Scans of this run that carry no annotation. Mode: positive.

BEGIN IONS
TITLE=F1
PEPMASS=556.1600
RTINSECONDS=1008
422.2412 4
451.3413 7
452.3315 5
475.5741 4
476.2383 8
505.0099 21
506.0390 21
511.1582 4
522.4318 24
523.1088 80
524.0958 100
537.0616 50
538.2031 56
END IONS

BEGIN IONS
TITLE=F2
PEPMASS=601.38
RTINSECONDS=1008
198.9436 12
229.0231 11
271.0198 77
288.9716 55
345.1970 100
346.1364 5
583.4582 5
END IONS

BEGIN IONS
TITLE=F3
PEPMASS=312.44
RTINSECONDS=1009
102.0524 7
280.1974 100
END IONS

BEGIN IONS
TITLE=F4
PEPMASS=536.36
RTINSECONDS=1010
379.2459 14
412.2370 13
434.2998 16
440.2981 42
441.5005 6
448.3407 100
449.2299 20
458.2213 7
476.2706 54
477.3358 9
500.3037 12
504.2245 23
517.5444 11
518.2728 27
END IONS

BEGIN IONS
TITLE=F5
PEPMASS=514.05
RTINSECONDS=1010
342.2955 7
398.2749 7
411.3793 11
425.4582 8
467.2628 6
469.2021 8
473.9799 8
476.2258 49
477.2625 100
478.3746 52
481.0473 16
495.3320 39
496.3596 29
508.6693 7
END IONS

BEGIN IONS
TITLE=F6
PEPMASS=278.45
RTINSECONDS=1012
200.8440 27
221.8056 27
232.0282 22
236.1045 26
236.8534 17
242.0260 17
243.2546 62
250.0734 23
254.9710 32
255.9022 64
260.0302 56
261.1708 100
268.8735 35
276.0789 20
END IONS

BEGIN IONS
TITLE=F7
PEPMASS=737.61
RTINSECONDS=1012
331.1288 53
389.2633 61
447.4249 51
487.3618 67
503.5311 43
505.5228 49
545.4380 100
563.5956 53
603.4734 71
604.4581 42
661.6910 50
662.5300 52
669.0158 41
679.7954 46
END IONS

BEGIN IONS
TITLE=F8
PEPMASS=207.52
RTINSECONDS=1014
89.0358 15
123.1385 11
133.0142 38
136.9906 22
144.9948 19
147.1593 23
149.1680 24
150.9475 79
161.0561 10
165.1514 49
179.0423 27
180.0511 12
189.1028 100
192.0406 18
END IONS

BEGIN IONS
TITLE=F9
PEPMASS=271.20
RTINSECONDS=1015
87.9938 20
95.1056 12
135.0216 63
147.0184 15
175.2274 12
184.9600 10
201.1422 12
203.1382 35
215.1127 33
225.1471 14
240.2540 59
243.1027 26
244.1006 10
253.1899 100
END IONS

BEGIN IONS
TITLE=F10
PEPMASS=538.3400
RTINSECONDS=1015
412.2993 16
413.3579 18
436.3127 16
440.2968 50
441.2946 37
448.2063 13
449.2249 65
450.3316 100
451.3796 23
477.2206 50
478.2724 73
506.2271 21
519.4103 22
520.2548 35
END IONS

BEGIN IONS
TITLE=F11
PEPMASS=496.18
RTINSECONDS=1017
147.0954 8
183.1521 16
189.0061 5
243.1653 5
244.1369 14
252.0981 22
278.0801 6
280.2412 6
340.0745 40
365.3437 9
368.2647 9
394.2884 5
464.1073 100
478.1634 11
END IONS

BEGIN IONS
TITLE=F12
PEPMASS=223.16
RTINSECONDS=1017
121.0448 5
138.9297 7
145.1842 7
148.9460 11
151.1563 13
153.1712 14
167.0543 10
176.9067 100
181.0970 11
187.1765 6
193.2109 5
195.1255 14
205.1853 48
208.1522 5
END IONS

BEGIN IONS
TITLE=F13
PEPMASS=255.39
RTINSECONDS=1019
130.0204 22
149.0246 21
171.1381 18
171.8466 13
184.8827 25
195.1001 29
197.1063 18
198.9763 25
201.2344 21
203.1552 100
210.9850 14
213.0622 36
219.2062 11
237.2066 64
END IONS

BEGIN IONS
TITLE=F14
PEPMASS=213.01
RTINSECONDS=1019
111.0965 11
123.0686 9
135.0248 8
143.1279 17
149.0526 13
157.1192 32
166.9683 60
168.9273 12
171.2228 33
177.1263 39
181.1731 17
185.1169 31
195.0045 100
198.0767 15
END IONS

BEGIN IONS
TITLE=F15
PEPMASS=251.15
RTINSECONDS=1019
109.1320 27
137.1176 19
153.1565 23
172.8746 18
176.9621 32
179.1649 26
191.2149 50
193.1701 16
195.0607 45
201.1753 69
215.2082 46
223.0415 100
233.1537 99
236.2715 20
END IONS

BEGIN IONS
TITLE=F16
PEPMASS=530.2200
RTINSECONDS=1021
344.1550 29
390.3660 50
398.1973 31
427.6909 33
472.4161 61
486.3474 40
492.0624 49
494.3239 77
497.3134 69
498.1680 63
508.5200 29
511.2989 94
512.3492 100
514.5569 42
END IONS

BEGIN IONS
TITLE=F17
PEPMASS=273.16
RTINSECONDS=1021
99.9834 57
156.9878 6
175.1627 13
203.2583 8
213.2356 11
215.1928 18
226.9560 12
230.8836 15
231.8302 10
255.2018 100
256.0570 10
258.3099 8
261.3164 10
264.8251 7
END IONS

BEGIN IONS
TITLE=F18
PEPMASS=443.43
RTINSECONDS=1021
399.2985 100
400.3345 21
413.2908 13
415.2788 6
END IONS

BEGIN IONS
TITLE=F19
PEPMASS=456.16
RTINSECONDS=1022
200.1045 8
202.9057 7
224.2692 7
231.9782 9
299.3493 7
314.1318 16
324.4019 7
385.2961 6
417.3911 9
424.3065 100
427.7062 7
428.4380 8
436.9883 19
437.9560 21
END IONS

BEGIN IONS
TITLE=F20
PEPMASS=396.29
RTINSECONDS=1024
157.9427 19
260.1844 17
279.0409 39
321.3931 5
348.9856 11
352.2107 6
364.1296 100
365.1753 6
377.2424 4
END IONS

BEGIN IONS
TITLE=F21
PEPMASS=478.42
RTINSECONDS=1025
278.2200 4
336.0917 6
348.2307 6
349.2154 10
350.0380 20
363.2392 8
414.3432 8
424.3442 5
432.3020 7
442.2223 100
446.3112 16
447.4373 5
450.2699 7
460.2743 24
END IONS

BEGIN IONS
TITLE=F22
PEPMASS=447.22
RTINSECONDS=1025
180.9631 40
206.0643 25
308.1759 23
318.3823 30
320.1704 22
326.2469 30
360.9624 24
378.2140 35
386.2614 53
409.2730 91
410.3064 41
414.1249 100
419.1564 31
428.9011 76
END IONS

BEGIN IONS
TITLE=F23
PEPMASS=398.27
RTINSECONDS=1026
158.1233 15
159.9159 28
260.1999 18
261.1816 9
279.2673 32
280.2486 14
340.0809 8
353.9285 7
355.0800 15
362.2229 7
365.1736 58
366.1908 100
379.1920 19
380.0638 7
END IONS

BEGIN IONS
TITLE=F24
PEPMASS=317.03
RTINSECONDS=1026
161.0778 13
187.0944 36
188.1789 63
238.1174 14
256.9314 36
258.2414 17
258.9991 18
259.9595 18
270.1713 43
271.2599 84
287.9992 28
288.8359 15
298.1402 46
299.2225 100
END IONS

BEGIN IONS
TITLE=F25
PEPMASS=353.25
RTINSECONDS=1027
221.2352 17
233.0410 70
266.1876 19
285.2403 15
292.1427 53
295.1362 15
296.2824 25
307.2729 61
323.2378 18
325.3576 18
334.4152 15
335.2101 100
336.3917 15
344.0224 18
END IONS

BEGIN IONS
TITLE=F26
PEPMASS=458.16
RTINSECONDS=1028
164.1551 6
181.9395 6
183.0244 5
202.1219 4
202.8802 5
278.3499 11
425.1639 100
426.2058 36
439.2304 10
440.3180 7
END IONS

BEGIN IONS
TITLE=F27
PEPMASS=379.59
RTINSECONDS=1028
249.1679 31
254.9420 23
265.2464 56
268.9211 18
307.9852 49
319.3294 45
323.1633 28
333.2003 25
335.2232 27
338.4080 22
347.0123 43
352.4121 18
359.1736 20
361.2074 100
END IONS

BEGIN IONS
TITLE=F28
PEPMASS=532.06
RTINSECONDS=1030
411.3094 100
412.4251 17
427.4640 6
451.3053 53
452.4758 10
482.3792 7
500.1408 11
513.3878 5
514.2043 6
END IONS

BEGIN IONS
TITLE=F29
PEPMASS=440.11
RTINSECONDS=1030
234.0767 39
354.0795 26
368.4017 16
371.0464 14
386.1012 14
389.1974 12
390.2335 18
402.6502 12
403.6926 21
404.3219 17
408.1557 100
421.1676 41
422.2163 92
425.7986 12
END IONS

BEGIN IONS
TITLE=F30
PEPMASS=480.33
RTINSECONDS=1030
365.2545 24
368.1340 14
412.0575 24
414.3190 25
415.3940 21
424.3874 14
434.3032 25
442.3228 100
443.4601 68
444.5150 19
451.5493 27
452.4338 14
461.1357 26
462.1977 26
END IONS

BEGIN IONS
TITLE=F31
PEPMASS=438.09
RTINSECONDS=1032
164.0351 31
231.9714 13
296.2474 19
310.0273 52
324.3257 14
342.2839 41
370.1249 29
384.2533 22
388.1425 64
401.4656 17
402.2667 57
406.2740 47
419.0836 24
420.2614 100
END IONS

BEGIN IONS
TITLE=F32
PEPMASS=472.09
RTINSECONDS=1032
200.0408 28
224.1118 21
383.4120 34
386.3039 49
412.2942 85
427.1606 46
430.3447 29
436.0636 64
438.4702 25
440.1291 100
441.1628 34
452.9364 21
453.7725 69
464.8077 26
END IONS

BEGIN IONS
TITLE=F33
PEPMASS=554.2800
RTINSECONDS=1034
392.9805 8
394.1199 12
411.1475 9
412.2103 13
418.1543 36
465.4311 15
466.3602 19
486.0513 11
493.3071 18
494.3359 43
521.2551 52
522.2828 94
535.2793 77
536.3099 100
END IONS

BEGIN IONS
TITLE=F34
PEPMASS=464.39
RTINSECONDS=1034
262.0685 8
302.2553 5
408.3894 5
426.4038 100
427.3803 58
428.4040 20
446.3784 26
END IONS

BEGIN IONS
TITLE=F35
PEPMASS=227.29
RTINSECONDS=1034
81.0972 6
90.9213 13
121.0938 5
135.1250 13
149.1047 7
157.0154 7
158.9721 100
163.1440 7
171.0318 10
175.0255 5
181.0926 40
191.1741 21
199.0712 9
209.0748 29
END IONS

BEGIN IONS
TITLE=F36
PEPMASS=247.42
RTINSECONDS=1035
194.1566 6
200.1333 6
206.1672 7
208.8271 7
212.1057 5
215.7819 17
228.8743 39
237.2017 79
237.9328 100
241.9521 11
END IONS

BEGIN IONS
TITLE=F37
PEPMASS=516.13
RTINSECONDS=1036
147.0762 9
223.2198 20
224.1738 11
260.1286 11
353.9818 15
354.9482 17
355.8355 7
369.2928 7
442.0962 7
465.1561 20
483.0981 100
484.1959 23
497.2880 16
498.2057 16
END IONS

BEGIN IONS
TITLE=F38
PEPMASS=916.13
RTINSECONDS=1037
610.3886 19
688.3981 25
776.2091 22
779.1067 20
812.8613 21
839.4645 26
847.2076 22
851.1411 20
857.3871 35
869.2490 40
877.2982 53
879.5724 58
883.0358 33
897.3794 100
END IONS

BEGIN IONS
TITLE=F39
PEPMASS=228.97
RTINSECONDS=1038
87.9776 8
104.9130 11
107.9987 16
135.1397 7
150.9788 85
155.0229 21
159.1922 6
172.0585 100
172.9891 68
182.0999 16
200.1232 10
201.1735 13
210.0006 17
211.2172 27
END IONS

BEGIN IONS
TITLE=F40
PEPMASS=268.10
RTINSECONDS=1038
137.1069 16
141.1021 35
182.9522 33
195.1568 100
211.0885 57
212.0733 30
217.0863 43
218.1052 21
221.0665 35
230.0405 43
232.0323 37
244.9097 55
249.2907 36
250.2958 59
END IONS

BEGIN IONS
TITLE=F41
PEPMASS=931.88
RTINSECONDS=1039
565.6943 31
585.6173 85
631.7491 100
659.4015 33
665.8383 62
676.2847 36
704.1399 39
771.4376 34
877.4594 50
887.3961 32
899.8221 42
913.0323 38
913.6538 98
914.5496 56
END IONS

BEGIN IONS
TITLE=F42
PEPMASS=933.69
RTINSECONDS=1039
469.5471 22
543.5262 26
629.6196 20
641.5007 61
655.4055 21
693.1441 50
696.6260 29
733.6633 100
771.4462 47
813.6204 61
873.2666 22
895.6313 23
897.2726 23
915.5463 78
END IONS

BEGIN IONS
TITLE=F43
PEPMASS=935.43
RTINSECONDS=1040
392.2275 39
529.0535 35
621.3191 75
627.3279 53
657.3589 67
679.4487 45
799.2468 52
861.1902 45
870.9590 42
888.1824 54
898.9647 59
915.4233 35
916.1315 38
917.4840 100
END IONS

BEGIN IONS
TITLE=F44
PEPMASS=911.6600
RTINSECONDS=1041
551.6739 40
581.3762 66
593.3006 33
619.2609 37
683.6601 60
763.3231 48
782.2648 65
782.9836 47
792.9784 30
809.6727 31
817.1821 87
851.3157 51
865.4432 100
893.5663 47
END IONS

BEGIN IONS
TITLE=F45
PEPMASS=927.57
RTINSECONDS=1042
329.3129 6
389.3713 6
583.3938 100
584.3495 14
631.4368 4
671.3007 58
672.2972 11
755.3262 5
811.4890 6
883.4174 5
END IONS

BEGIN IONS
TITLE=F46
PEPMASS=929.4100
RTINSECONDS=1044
319.1743 26
506.1637 22
527.3074 18
555.8975 33
583.1265 97
584.3679 92
585.2742 34
603.2292 35
671.1704 26
672.3101 100
673.3751 18
808.5596 31
809.5704 41
874.1782 22
END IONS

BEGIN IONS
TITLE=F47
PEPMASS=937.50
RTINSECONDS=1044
334.6522 33
659.3857 88
710.8590 91
711.6738 35
739.6613 41
741.8472 57
764.3182 44
784.3728 51
827.3955 32
863.7114 100
874.3456 38
901.5519 65
919.5022 63
926.6376 85
END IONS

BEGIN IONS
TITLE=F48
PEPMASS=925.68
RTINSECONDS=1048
476.0356 16
583.1986 100
584.5074 59
612.3029 41
648.3500 53
669.1428 38
719.8014 33
722.5511 16
781.8640 51
837.6838 17
864.5995 32
889.6400 22
893.6937 40
906.6855 27
END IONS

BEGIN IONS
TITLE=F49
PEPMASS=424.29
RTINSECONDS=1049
154.9850 14
164.0680 39
171.9342 10
182.0320 22
183.0198 26
189.0956 11
199.9244 64
200.9296 20
218.0369 100
236.1437 11
370.2004 41
378.2192 27
388.2886 12
406.1242 15
END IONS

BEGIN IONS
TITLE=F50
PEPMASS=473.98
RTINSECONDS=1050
178.9583 13
203.0621 11
254.8581 9
296.2587 13
328.2275 27
410.2301 23
441.0567 100
442.0879 91
442.8886 13
454.8504 13
456.8410 9
458.3638 9
461.9879 11
471.0648 12
END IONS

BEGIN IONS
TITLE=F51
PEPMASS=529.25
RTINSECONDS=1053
392.1834 7
403.8127 4
412.2861 6
427.7839 17
428.3863 100
450.1819 6
456.1424 50
486.2083 7
494.3229 37
508.4789 5
511.8528 7
512.5653 4
END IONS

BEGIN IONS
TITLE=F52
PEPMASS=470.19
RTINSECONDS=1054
183.1227 12
204.2154 27
213.8186 6
218.1245 4
261.8888 6
350.4218 27
369.7722 7
438.2637 100
443.2851 5
444.0771 8
451.4212 33
455.2576 9
459.2581 10
END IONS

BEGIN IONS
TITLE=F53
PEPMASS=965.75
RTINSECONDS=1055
387.3559 44
417.0405 5
510.2738 33
591.2316 32
833.7598 14
846.9702 55
847.8120 13
851.6578 38
858.5063 100
863.9691 10
947.5065 58
965.7426 20
END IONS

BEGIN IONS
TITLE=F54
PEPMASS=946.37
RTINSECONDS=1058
331.0754 54
554.7314 27
585.7760 22
586.4196 60
690.4114 22
710.5682 21
743.0148 77
757.3997 25
799.6442 32
849.4315 52
899.2621 21
909.5189 23
914.7764 36
928.3611 100
END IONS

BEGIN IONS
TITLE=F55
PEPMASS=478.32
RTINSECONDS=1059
186.9701 5
204.0811 5
260.0938 7
279.2378 6
363.1731 10
364.4352 6
414.3665 38
415.3382 4
424.2840 13
442.3000 100
443.4708 11
450.2446 25
451.3541 5
460.2652 14
END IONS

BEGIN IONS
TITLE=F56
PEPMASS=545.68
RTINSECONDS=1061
184.1448 38
440.1980 16
441.0991 15
444.2586 24
456.1848 14
471.5190 22
472.1634 100
474.2160 28
492.4497 15
499.2040 41
509.6553 17
510.3276 49
513.0719 15
527.2834 54
END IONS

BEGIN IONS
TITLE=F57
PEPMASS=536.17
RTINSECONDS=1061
217.9338 9
312.0039 13
324.1389 10
392.9439 12
393.9745 37
406.4048 10
422.0943 22
448.2528 15
476.2790 15
500.3105 16
503.4740 62
504.2010 100
508.3614 11
518.4117 14
END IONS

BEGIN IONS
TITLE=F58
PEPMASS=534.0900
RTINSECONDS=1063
312.0349 7
392.0105 24
422.2137 13
430.2093 7
431.2268 17
432.3269 14
460.0756 8
474.3138 10
488.1413 6
496.4163 6
497.5026 5
501.9456 100
515.4777 7
516.3605 27
END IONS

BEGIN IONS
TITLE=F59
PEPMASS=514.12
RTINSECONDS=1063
203.2081 18
394.2278 51
422.4673 19
425.0109 24
446.5147 24
453.3932 25
454.3279 20
467.3826 25
475.2353 23
477.2386 60
478.0576 23
481.6597 100
482.3841 83
495.4442 45
END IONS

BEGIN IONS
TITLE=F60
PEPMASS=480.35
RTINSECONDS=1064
279.2275 15
364.2656 16
365.3275 19
414.3687 29
415.3367 20
424.4900 19
425.2724 16
433.3475 15
434.4280 18
442.2670 100
443.3768 96
444.4202 21
451.1635 21
452.1996 28
END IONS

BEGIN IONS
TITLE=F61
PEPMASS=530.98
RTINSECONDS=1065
370.2613 28
394.3888 19
420.3015 21
421.1732 13
428.1715 100
429.3157 30
438.0952 27
450.4637 23
457.1761 58
494.1703 93
498.0708 24
512.3422 82
513.4845 15
521.2958 15
END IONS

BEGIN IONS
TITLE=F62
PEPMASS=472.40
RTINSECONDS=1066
201.2510 12
268.2935 34
296.3237 23
337.7152 11
397.4521 16
399.2865 14
404.2114 18
412.7803 15
415.3776 19
436.0803 16
437.2920 13
440.3536 100
445.8577 18
453.8923 40
END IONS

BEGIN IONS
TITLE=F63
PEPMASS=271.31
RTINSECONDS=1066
88.0955 11
135.0074 84
159.1114 13
173.0700 17
177.0488 14
202.9255 41
215.2689 33
229.2286 19
240.2882 18
243.0670 23
253.1057 100
253.9282 16
256.1469 19
264.2247 10
END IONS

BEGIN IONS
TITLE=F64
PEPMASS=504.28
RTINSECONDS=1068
244.2331 12
297.9532 14
347.1451 9
380.4025 16
386.2313 8
402.0864 14
408.2578 57
409.3439 15
416.2308 100
417.2043 20
444.2579 64
445.3482 10
468.3792 12
485.3177 9
END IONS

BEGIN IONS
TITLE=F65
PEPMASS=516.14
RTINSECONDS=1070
268.2244 8
340.1467 4
395.2437 5
416.2996 4
447.2419 4
458.2171 11
480.3069 10
483.0991 100
484.2726 25
497.2075 6
END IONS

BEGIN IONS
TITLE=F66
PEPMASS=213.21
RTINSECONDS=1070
97.0786 25
110.9817 33
143.1053 9
148.9650 10
157.1647 42
166.0642 12
167.0571 100
168.9198 7
171.2120 29
177.1627 36
181.1481 15
185.1527 30
195.2203 81
198.0030 9
END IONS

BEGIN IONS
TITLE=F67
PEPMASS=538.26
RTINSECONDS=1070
394.0764 25
396.0225 37
407.2053 48
408.2752 26
424.2535 36
450.3904 57
477.2314 79
478.2372 77
505.0235 100
506.0637 79
509.2288 31
510.2791 26
519.2766 34
520.2468 28
END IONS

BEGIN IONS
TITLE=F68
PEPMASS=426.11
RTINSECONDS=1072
164.0874 12
165.1567 11
199.9731 13
201.0842 18
202.1149 19
218.0057 19
219.2000 17
220.0016 16
297.2162 100
298.1878 17
358.3054 17
390.2006 23
394.3281 14
407.0495 11
END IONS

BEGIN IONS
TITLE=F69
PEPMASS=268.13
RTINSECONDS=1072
86.0747 29
95.0729 35
154.9734 28
211.0226 100
212.0182 25
217.2164 27
221.1528 32
225.2516 29
226.0193 23
236.1668 43
239.1246 20
239.9751 33
246.1805 25
250.1822 57
END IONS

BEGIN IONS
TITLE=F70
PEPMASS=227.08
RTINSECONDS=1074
90.9435 15
134.9424 12
158.8799 100
181.0323 6
209.0809 14
END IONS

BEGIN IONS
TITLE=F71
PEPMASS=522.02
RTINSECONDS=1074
320.0851 31
424.1020 42
433.1849 16
434.1908 22
461.2229 41
462.4015 100
478.3998 19
483.2517 62
484.3792 22
485.4436 14
486.5334 13
489.1495 18
490.3677 22
503.2249 81
END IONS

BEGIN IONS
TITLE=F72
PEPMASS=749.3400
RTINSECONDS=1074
285.1897 5
493.0520 28
511.1218 22
522.8854 17
523.4940 100
579.1731 6
713.4757 4
730.5288 7
731.3156 59
END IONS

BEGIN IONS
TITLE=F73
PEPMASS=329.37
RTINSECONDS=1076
99.8980 13
208.9322 27
219.1368 22
237.0535 93
251.1143 47
252.8225 100
270.9776 29
282.6984 33
283.3106 21
293.0402 18
297.2029 18
301.2926 28
311.2105 76
319.7817 23
END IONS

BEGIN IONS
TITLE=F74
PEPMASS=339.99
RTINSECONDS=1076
227.0528 7
235.2412 16
237.1329 13
251.2641 9
265.1981 7
270.7249 7
283.0025 27
293.0187 100
294.1455 9
307.1033 9
308.1719 8
312.3122 8
321.2133 14
322.2972 19
END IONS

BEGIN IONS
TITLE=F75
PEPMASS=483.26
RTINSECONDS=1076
147.1343 33
164.2059 13
165.0919 33
240.2039 17
260.1605 13
386.2775 54
394.1727 73
404.1352 17
422.1111 100
436.2301 17
440.2241 35
444.4314 23
446.3175 25
464.1581 32
END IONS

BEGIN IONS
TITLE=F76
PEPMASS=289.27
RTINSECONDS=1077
176.8120 5
220.9190 15
233.0199 100
249.7547 5
END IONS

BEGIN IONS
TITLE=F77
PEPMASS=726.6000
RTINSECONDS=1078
413.1844 24
435.6853 22
441.2997 16
469.4260 16
471.3256 24
537.5449 25
553.4221 16
583.2883 100
657.5276 15
690.2235 15
697.7374 14
707.2340 42
708.3563 30
709.4137 15
END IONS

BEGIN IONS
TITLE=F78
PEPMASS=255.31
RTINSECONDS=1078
145.1491 23
147.0266 30
163.1813 42
170.9641 30
185.1094 62
199.1855 66
203.1574 88
205.0991 75
209.0832 67
213.1061 100
219.0439 21
227.2088 38
237.1241 83
240.0570 73
END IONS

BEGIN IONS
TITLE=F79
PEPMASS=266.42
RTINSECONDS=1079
95.0284 28
162.1407 20
173.1446 34
193.8048 20
217.0385 19
223.0573 21
233.8874 22
237.1020 20
239.2399 37
242.7811 100
248.0716 30
249.1490 37
251.1438 39
256.8640 53
END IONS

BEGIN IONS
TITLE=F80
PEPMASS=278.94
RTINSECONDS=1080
149.0251 40
163.0669 52
181.1883 41
195.0862 30
198.1339 56
204.9151 76
219.1890 26
221.1722 21
231.9976 25
237.2940 29
243.0621 26
248.7602 24
260.1200 42
261.2322 100
END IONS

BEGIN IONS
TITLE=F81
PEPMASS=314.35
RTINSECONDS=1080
162.1080 7
170.0479 10
205.8585 15
240.2387 100
286.3561 8
296.3023 10
301.7782 4
305.6931 4
END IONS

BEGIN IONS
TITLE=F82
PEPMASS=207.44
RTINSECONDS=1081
109.1001 19
119.0341 13
123.0978 51
133.0161 42
137.0321 12
147.0483 27
149.0114 23
151.0654 46
161.1078 28
165.1702 30
179.1699 24
189.2347 100
191.9140 9
193.0948 15
END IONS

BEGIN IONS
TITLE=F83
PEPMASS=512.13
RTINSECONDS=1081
279.2522 15
291.1035 14
385.2288 18
391.9744 25
396.2972 18
409.1376 23
439.1371 19
466.0343 22
474.3237 17
476.4012 100
479.2262 13
480.2838 29
493.2833 54
494.2664 41
END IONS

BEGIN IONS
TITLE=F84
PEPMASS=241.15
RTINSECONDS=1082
143.0235 13
149.0137 13
163.0073 13
171.2187 11
172.8958 11
180.9572 25
195.0319 16
204.9734 29
223.2321 100
224.7708 36
225.7609 43
230.0421 13
233.1086 55
233.9247 80
END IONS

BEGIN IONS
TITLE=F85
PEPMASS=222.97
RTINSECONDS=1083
120.9454 36
125.0423 22
134.9120 22
139.0094 25
152.1628 90
153.0441 32
166.1825 64
177.2115 33
179.0784 28
181.2153 70
194.1464 43
195.1292 53
205.1868 100
208.0145 71
END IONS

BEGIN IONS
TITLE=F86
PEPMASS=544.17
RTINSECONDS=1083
425.3177 5
440.1960 15
441.1908 4
442.1801 8
462.2205 100
463.2933 23
464.2747 32
470.0673 5
493.3315 4
497.1746 5
498.1855 6
511.1345 6
525.0242 5
526.4341 5
END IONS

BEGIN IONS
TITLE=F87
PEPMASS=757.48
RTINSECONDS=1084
271.1746 18
287.0728 28
331.1266 38
375.2269 29
419.2523 54
435.3187 24
463.3890 17
479.3825 33
507.3373 100
508.4740 20
523.3688 57
551.5091 26
645.5347 36
685.3971 39
END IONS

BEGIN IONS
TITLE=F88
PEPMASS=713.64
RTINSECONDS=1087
257.1245 19
271.0610 26
287.1771 44
303.1436 22
331.1838 24
375.2578 56
391.3484 33
419.4158 17
435.4205 31
463.2935 100
479.3170 47
507.3858 24
601.4374 57
641.4608 35
END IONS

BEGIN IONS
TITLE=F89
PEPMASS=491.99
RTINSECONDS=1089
377.9850 7
379.0864 10
422.4503 11
423.4560 19
427.4815 5
431.3815 7
453.8880 12
456.3544 22
458.9667 100
460.0983 58
473.1468 15
475.0286 7
482.3201 10
483.0150 5
END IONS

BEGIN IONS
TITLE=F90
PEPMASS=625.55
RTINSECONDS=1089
199.1663 18
243.0900 33
271.1888 39
287.2830 76
303.2029 16
347.1802 18
375.2676 100
376.3484 17
391.2846 45
419.3027 30
513.3518 85
514.3618 25
553.2458 41
554.4189 18
END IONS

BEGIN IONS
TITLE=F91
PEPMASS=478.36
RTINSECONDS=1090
187.0230 7
203.9100 8
204.9188 45
260.0712 12
276.0656 42
278.9836 6
363.1154 13
414.3077 22
424.3305 9
432.2648 11
442.3554 100
443.3756 14
450.3066 14
460.3074 25
END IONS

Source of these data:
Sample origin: Okeania hirsuta
Dataset: Cyanobacteria, Okeania hirsuta
